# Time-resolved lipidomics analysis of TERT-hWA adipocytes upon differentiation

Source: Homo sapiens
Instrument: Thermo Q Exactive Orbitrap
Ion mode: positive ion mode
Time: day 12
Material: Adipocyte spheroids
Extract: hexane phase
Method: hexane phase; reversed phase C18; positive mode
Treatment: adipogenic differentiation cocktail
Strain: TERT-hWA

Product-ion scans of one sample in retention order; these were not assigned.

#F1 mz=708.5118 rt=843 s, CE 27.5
97.007 9
242.926 4
439.203 11
495.267 100
551.329 74
555.324 8
607.392 41
611.386 9
663.452 11
667.449 6

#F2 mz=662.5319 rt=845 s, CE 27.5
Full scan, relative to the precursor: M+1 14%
97.008 29
128.954 7
216.923 12
228.982 6
264.929 7
383.308 13
386.325 7
405.287 7
552.497 7
662.533 100

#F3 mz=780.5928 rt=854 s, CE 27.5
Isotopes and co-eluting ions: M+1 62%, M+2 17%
318.162 19
319.170 42
371.128 34
374.225 17
375.232 21
427.191 100
430.288 19
431.296 36
483.254 16
487.358 17

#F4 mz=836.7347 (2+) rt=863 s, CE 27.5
135.117 5
237.222 6
311.259 6
519.442 8
521.458 40
523.464 6
545.458 17
547.473 100
573.489 12
575.504 18

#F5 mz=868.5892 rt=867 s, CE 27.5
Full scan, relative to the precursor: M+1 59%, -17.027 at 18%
295.170 11
321.241 7
347.128 6
403.191 14
459.254 6
571.250 13
614.485 13
627.312 59
683.374 100
739.436 13

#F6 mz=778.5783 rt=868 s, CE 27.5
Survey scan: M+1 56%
57.071 12
373.217 10
425.175 18
428.272 18
429.280 27
481.238 23
484.335 100
485.342 17
537.301 14
540.397 37

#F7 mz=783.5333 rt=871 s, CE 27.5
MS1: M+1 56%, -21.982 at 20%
87.056 2
87.060 4
97.008 1
783.534 100

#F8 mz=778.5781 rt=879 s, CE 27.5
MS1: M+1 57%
57.071 13
373.217 11
425.176 16
428.272 19
429.280 26
481.238 23
484.335 100
485.343 17
537.301 14
540.397 39

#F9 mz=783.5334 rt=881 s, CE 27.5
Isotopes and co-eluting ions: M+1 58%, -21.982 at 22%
87.056 2
87.060 4
97.006 5
97.009 1
226.952 1
229.079 1
385.822 1
411.809 1
522.461 1
783.533 100

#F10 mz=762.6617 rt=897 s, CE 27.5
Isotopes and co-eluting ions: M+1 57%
90.977 16
97.006 20
97.009 20
158.964 34
218.920 42
226.952 100
354.895 20
485.339 15
507.069 12
512.294 17

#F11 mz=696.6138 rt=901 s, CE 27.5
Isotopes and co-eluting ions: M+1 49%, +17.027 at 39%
65.055 27
81.070 28
97.008 94
102.128 100
158.102 28
383.257 32
383.383 33
435.741 31

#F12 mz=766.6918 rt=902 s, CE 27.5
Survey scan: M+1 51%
60.082 4
102.128 100
577.519 2

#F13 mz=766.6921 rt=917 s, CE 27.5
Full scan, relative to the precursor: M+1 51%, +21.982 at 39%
60.082 4
81.071 4
83.086 2
97.006 3
102.128 100
103.132 3
109.102 3
490.399 3
511.376 2
548.477 2

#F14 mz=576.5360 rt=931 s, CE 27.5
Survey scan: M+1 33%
69.071 35
83.086 46
95.086 37
97.007 100
109.102 51
133.086 33
137.849 35
146.886 31
157.938 30
457.224 32

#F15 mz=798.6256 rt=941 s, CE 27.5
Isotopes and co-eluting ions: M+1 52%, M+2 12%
57.071 60
173.060 14
229.123 100
285.185 18
297.185 9
311.237 6
353.248 8
455.244 29
511.309 12
679.557 6

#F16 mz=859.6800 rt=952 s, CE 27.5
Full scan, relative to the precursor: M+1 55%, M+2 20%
95.086 13
97.007 100
119.067 10
315.816 11
507.705 11
527.618 14
605.777 10
721.173 12
813.671 11
859.675 72

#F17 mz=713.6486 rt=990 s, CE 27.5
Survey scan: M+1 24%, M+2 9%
57.071 56
95.086 68
96.089 42
97.006 78
97.009 100
99.081 56
413.353 49
437.363 42
439.370 91
440.373 52

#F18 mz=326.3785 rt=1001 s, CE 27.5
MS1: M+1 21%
59.050 3
88.076 2
97.008 4
98.985 51
117.091 2
159.042 14
174.993 9
233.036 3
235.050 2
326.379 100

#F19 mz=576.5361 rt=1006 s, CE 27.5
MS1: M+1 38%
69.071 93
81.071 88
89.060 61
97.006 100
97.009 92
102.092 69
123.117 64
169.119 52
366.347 54
468.718 54

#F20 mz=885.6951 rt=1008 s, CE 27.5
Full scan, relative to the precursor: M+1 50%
90.977 15
97.007 37
216.924 15
226.951 17
309.204 36
331.375 10
337.235 12
436.492 10
629.474 18
885.704 100

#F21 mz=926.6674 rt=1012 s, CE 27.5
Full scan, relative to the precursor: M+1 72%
465.244 45
517.202 30
520.298 58
521.306 53
573.265 33
576.361 100
577.369 62
632.423 66
633.431 38
688.486 59

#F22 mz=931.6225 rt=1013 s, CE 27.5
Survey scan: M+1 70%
916.597 1
931.623 100

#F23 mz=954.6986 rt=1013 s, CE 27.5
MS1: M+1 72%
465.244 46
517.203 39
520.299 53
521.307 56
573.265 52
576.361 100
577.368 77
632.423 62
633.431 54
688.486 50

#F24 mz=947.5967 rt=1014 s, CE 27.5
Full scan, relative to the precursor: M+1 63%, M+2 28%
90.977 1
97.006 4
97.010 1
158.965 1
216.923 1
226.952 1
229.033 1
720.238 1
891.111 1
947.597 100

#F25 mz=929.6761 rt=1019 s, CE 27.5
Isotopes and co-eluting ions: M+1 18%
521.303 39
522.307 74
523.312 59
577.366 46
578.369 100
579.373 83
634.431 61
635.436 62
690.494 43
691.497 52

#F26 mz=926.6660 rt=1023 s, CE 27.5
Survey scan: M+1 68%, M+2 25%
465.243 43
517.202 29
520.298 57
521.306 49
573.265 32
576.361 100
577.369 61
632.424 66
633.431 39
688.486 56

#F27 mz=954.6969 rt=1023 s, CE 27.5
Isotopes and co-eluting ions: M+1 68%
97.007 39
465.243 49
520.298 65
521.306 63
573.265 46
576.361 100
577.369 84
632.423 72
633.431 52
688.486 69

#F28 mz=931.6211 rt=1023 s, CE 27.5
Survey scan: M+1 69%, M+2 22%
97.007 1
541.422 1
795.649 2
931.623 100

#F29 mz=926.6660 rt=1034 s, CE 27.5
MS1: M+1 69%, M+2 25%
465.244 40
517.202 27
520.298 57
521.306 49
573.265 32
576.361 100
577.369 62
632.423 63
633.431 42
688.486 53

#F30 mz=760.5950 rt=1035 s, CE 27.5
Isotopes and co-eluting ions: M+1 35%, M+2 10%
90.977 11
91.058 12
97.008 15
158.964 22
167.056 7
216.923 71
226.952 100
239.096 8
299.062 18
352.898 17

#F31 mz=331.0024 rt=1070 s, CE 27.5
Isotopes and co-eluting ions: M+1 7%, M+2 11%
80.949 5
97.006 3
98.985 100
159.021 2
159.042 26
174.993 5
176.990 12
178.902 3
215.084 2
237.047 2

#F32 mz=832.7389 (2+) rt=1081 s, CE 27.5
133.086 23
239.096 34
299.063 40
355.070 59
359.030 29
547.473 100
548.478 25
549.482 32
560.478 28
561.483 43

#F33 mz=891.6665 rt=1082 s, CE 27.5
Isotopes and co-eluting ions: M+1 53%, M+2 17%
81.071 2
83.086 2
88.113 4
90.977 2
95.086 3
135.117 3
237.222 3
547.473 18
569.455 26
823.680 100

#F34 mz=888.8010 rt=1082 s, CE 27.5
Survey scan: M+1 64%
88.076 11
88.113 100

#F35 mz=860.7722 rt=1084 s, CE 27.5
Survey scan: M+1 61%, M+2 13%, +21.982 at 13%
60.056 9
60.082 100
95.086 2
97.008 8
549.489 2

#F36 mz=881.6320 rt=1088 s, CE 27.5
67.055 3
80.949 100
81.071 3
95.086 4
97.008 4
109.102 3
541.423 2
547.473 9
569.456 18
823.680 66

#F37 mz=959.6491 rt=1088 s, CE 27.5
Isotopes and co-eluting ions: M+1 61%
81.071 2
95.086 2
97.007 7
97.102 3
522.644 2
547.474 22
569.456 23
670.888 2
793.352 2
823.680 100

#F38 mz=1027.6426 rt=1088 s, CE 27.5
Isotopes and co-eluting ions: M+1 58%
90.977 100
97.006 5
158.964 91
226.952 30
823.679 6

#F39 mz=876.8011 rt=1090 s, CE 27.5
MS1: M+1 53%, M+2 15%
74.097 11
97.007 3
102.128 100

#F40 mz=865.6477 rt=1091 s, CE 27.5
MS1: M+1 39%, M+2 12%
81.071 4
90.977 4
95.086 3
97.008 5
521.458 12
543.440 14
547.473 6
549.487 3
569.455 7
797.664 100

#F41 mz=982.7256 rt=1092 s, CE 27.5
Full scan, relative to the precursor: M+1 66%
257.118 20
461.139 60
517.202 59
573.265 59
576.360 22
629.327 42
632.423 48
685.390 30
688.486 53
744.549 100

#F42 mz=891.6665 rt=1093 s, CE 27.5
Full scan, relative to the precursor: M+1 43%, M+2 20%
81.071 3
88.113 2
90.977 2
95.086 3
97.102 3
541.423 3
547.473 15
569.455 25
597.487 2
823.680 100

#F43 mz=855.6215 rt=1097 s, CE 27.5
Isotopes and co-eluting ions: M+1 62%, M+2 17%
80.949 100
97.005 3
97.009 4
226.952 2
519.440 3
521.456 4
541.424 3
543.440 5
571.473 4
797.664 51

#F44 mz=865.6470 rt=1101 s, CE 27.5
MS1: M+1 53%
88.113 3
90.977 3
95.086 3
519.442 8
521.458 8
541.424 12
543.440 11
549.489 7
571.471 7
797.664 100

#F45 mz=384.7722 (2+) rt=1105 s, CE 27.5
65.691 11
65.693 20
97.009 7
102.092 100
123.117 16
128.107 7
202.108 8
384.773 30
585.375 29
586.377 7

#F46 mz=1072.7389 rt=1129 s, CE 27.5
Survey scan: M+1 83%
610.309 16
611.317 35
666.371 54
667.379 44
722.434 100
723.442 45
778.497 84
779.504 28
834.559 83
835.567 16

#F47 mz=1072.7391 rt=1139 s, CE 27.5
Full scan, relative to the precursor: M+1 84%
610.309 19
611.317 38
663.276 17
666.372 51
667.379 43
722.434 100
723.442 40
778.497 88
779.504 29
834.560 92

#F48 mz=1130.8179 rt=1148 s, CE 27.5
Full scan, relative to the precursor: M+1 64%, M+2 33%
257.118 22
557.269 14
609.228 19
613.333 18
665.291 25
669.395 16
721.354 24
780.512 26
836.575 59
892.638 100

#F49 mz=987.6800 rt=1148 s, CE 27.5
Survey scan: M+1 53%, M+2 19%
97.006 3
135.117 3
547.475 7
569.454 9
575.504 13
597.487 17
851.711 100
902.730 3

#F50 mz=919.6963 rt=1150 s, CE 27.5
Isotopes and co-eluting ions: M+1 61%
88.113 3
547.473 7
569.455 10
575.505 11
597.486 18
851.711 100

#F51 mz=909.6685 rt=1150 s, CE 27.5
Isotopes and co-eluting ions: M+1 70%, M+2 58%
66.019 10
80.949 100
81.071 3
83.086 4
95.086 4
547.472 5
569.456 7
575.504 7
597.487 13
851.711 75

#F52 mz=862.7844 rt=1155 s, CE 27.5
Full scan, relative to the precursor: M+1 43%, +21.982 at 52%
60.056 7
60.082 100

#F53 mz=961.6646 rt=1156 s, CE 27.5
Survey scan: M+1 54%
95.086 2
97.006 2
547.474 7
549.489 13
569.456 11
571.471 17
825.615 3
825.695 100
825.776 2

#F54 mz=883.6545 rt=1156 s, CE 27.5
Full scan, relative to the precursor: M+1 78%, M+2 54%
80.050 2
80.949 100
547.473 4
549.489 8
569.455 6
571.471 8
825.695 63

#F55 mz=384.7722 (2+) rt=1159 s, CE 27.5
62.061 7
81.071 7
97.006 12
102.092 100
123.117 17
184.170 6
202.108 11
384.773 30
585.376 32
586.378 7

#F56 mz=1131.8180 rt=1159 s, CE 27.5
257.117 22
614.333 18
666.292 19
722.358 21
726.457 18
781.518 33
836.572 26
837.580 74
892.637 25
893.641 100

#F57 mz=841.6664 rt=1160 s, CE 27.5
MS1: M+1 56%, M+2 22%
97.007 100
130.003 13
228.791 29
242.994 11
255.836 12
339.063 11
361.312 11
429.981 10
459.653 11
683.095 13

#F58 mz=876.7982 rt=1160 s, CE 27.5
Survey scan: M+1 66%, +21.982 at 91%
74.097 100
97.007 2

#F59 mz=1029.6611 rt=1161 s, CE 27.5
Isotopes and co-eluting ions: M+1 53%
90.977 100
97.006 2
158.964 96
226.952 30
825.696 6

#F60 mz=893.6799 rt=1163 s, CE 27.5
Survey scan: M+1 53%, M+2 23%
88.113 2
90.977 3
95.086 2
547.473 7
549.489 10
569.455 12
571.471 16
825.695 100
